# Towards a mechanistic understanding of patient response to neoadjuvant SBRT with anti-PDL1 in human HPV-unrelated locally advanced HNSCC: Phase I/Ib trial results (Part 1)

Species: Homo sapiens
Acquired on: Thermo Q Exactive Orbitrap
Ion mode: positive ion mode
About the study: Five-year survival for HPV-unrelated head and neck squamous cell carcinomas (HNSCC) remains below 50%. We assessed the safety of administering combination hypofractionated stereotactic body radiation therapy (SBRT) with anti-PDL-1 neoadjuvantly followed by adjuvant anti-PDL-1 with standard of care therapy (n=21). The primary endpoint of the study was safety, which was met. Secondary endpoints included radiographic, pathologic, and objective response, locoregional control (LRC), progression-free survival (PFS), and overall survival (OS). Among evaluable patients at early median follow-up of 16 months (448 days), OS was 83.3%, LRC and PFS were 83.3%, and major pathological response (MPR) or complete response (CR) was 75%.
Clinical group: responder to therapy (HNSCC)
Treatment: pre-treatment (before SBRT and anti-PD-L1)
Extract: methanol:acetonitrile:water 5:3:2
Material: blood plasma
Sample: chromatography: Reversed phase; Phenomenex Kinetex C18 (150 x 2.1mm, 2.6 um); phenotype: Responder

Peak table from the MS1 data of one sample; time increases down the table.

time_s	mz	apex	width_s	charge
211	86.044	1.7e5	31	-
211	123.079	1.4e5	31	-
211	178.085	1.2e5	32	-
211	162.090	9.9e4	20	-
211	151.061	9.6e4	31	-
211	205.108	9.2e4	36	-
211	139.070	8.0e4	31	-
211	108.069	7.9e4	30	-
211	113.060	6.7e4	2	-
211	126.055	6.3e4	51	-
211	167.101	4.6e4	33	-
211	69.054	4.3e4	35	-
211	97.053	4.0e4	6	-
211	143.045	3.0e4	31	-
211	108.064	2.7e4	11	-
211	299.258	2.7e4	16	-
211	224.012	2.7e4	3	-
211	112.059	2.4e4	3	-
211	595.156	2.4e4	2	-
211	102.068	1.8e4	5	-
212	165.983	5.0e4	5	-
212	336.326	1.9e5	2	1
212	115.039	1.9e4	3	-
212	152.101	1.9e4	6	-
213	199.169	4.2e4	4	-
213	735.571	2.1e4	3	-
213	555.175	1.8e4	3	-
213	760.584	2.3e5	4	1
213	369.351	1.8e5	4	1
213	806.568	9.7e4	3	-
213	121.076	9.1e4	30	-
213	113.060	4.7e4	2	-
213	747.572	4.7e4	3	-
213	283.263	4.0e4	30	-
213	144.077	3.6e4	24	-
213	759.572	3.3e4	11	-
213	133.076	3.3e4	31	-
213	125.058	2.9e4	31	-
213	732.552	2.8e4	3	-
213	522.355	2.8e4	5	-
213	151.087	2.7e4	20	-
213	240.232	2.6e4	3	-
213	169.977	2.5e4	6	-
213	100.113	2.4e4	8	-
213	119.019	1.6e4	3	-
213	584.262	1.4e5	3	-
213	786.600	1.2e5	4	1
213	149.023	5.4e4	13	-
213	136.022	5.2e4	33	-
213	189.077	3.5e4	19	-
213	112.076	3.3e4	32	-
213	150.128	2.7e4	23	-
214	299.139	1.1e5	3	-
214	607.252	4.1e4	3	-
214	756.551	2.4e4	6	-
214	108.081	2.3e4	2	-
214	217.119	1.8e4	5	-
214	111.067	4.4e4	28	-
214	82.053	1.8e5	34	-
214	158.092	5.6e4	10	-
214	227.154	2.9e4	17	-
214	94.041	2.3e4	30	-
214	775.601	2.2e4	3	-
215	136.051	1.2e5	34	-
215	113.035	7.8e4	30	-
215	110.060	4.6e4	40	-
215	113.060	4.4e4	2	-
215	107.048	2.8e4	11	-
215	413.266	1.8e4	2	-
215	168.065	1.6e4	3	-
215	160.074	3.2e5	39	-
215	109.076	3.0e5	34	-
215	165.077	2.6e5	31	-
215	218.103	2.3e5	38	-
215	125.082	1.4e5	36	-
215	176.093	9.9e4	32	-
215	220.119	9.2e4	31	-
215	125.054	7.4e4	31	-
215	137.090	6.6e4	30	-
215	136.074	6.3e4	14	-
215	214.109	6.1e4	30	-
215	189.113	5.9e4	27	-
215	227.104	4.6e4	5	-
215	125.084	4.5e4	29	-
215	162.077	4.5e4	18	-
215	391.284	3.7e4	6	-
215	209.103	3.6e4	22	-
215	96.045	3.4e4	31	-
215	83.025	3.1e4	23	-
215	114.043	2.9e4	30	-
215	138.055	2.9e4	14	-
215	108.064	2.2e4	10	-
215	259.130	2.0e4	3	-
215	175.085	1.9e4	3	-
215	194.104	1.9e4	2	-
215	250.093	1.5e4	4	-
215	134.071	3.1e5	30	-
215	135.067	2.6e5	32	-
215	188.093	1.2e5	30	-
215	159.067	1.2e5	24	-
